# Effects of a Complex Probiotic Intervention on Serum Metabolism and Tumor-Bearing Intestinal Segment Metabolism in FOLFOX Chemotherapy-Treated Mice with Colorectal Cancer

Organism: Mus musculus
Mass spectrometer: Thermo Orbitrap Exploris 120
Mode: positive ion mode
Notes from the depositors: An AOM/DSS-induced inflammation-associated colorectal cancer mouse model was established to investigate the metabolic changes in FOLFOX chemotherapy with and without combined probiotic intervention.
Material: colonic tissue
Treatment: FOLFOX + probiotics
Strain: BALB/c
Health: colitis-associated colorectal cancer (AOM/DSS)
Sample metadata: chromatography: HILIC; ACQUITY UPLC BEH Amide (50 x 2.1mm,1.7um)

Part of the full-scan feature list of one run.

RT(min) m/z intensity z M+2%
1.80 925.517 1.1e6 1 -
1.80 928.589 9.4e5 1 -
1.80 339.141 5.4e5 - -
1.80 366.263 4.5e5 - -
1.80 266.053 4.4e5 - -
1.80 130.159 4.1e5 - -
1.80 926.572 3.2e5 - -
1.80 1001.688 2.2e5 - -
1.81 627.534 2.9e6 1 -
1.81 703.510 1.6e6 - -
1.81 604.432 7.3e5 1 -
1.81 625.519 6.9e5 - -
1.81 932.620 6.6e5 1 -
1.81 100.511 6.3e5 - -
1.81 632.401 6.2e5 - -
1.81 747.428 5.4e5 - -
1.81 981.619 4.5e5 - -
1.81 200.996 4.4e5 - -
1.81 250.079 4.1e5 - -
1.81 100.622 3.4e5 - -
1.81 794.371 3.3e5 - -
1.81 184.078 2.1e5 - -
1.83 558.295 1.2e6 - -
1.83 478.329 1.2e6 - -
1.83 600.401 1.0e6 1 -
1.83 900.557 9.6e5 1 -
1.83 725.527 8.1e5 - -
1.83 829.677 7.7e5 1 -
1.83 979.603 7.3e5 - -
1.83 561.356 5.9e5 - -
1.83 907.529 3.6e5 - -
1.83 89.034 3.1e5 - -
1.83 767.577 2.9e5 - -
1.83 275.048 2.1e5 - -
1.84 452.313 2.5e6 1 -
1.84 518.323 2.1e6 - -
1.84 538.280 2.0e6 1 -
1.84 498.288 1.9e6 1 -
1.84 576.401 1.6e6 1 -
1.84 554.254 1.5e6 1 -
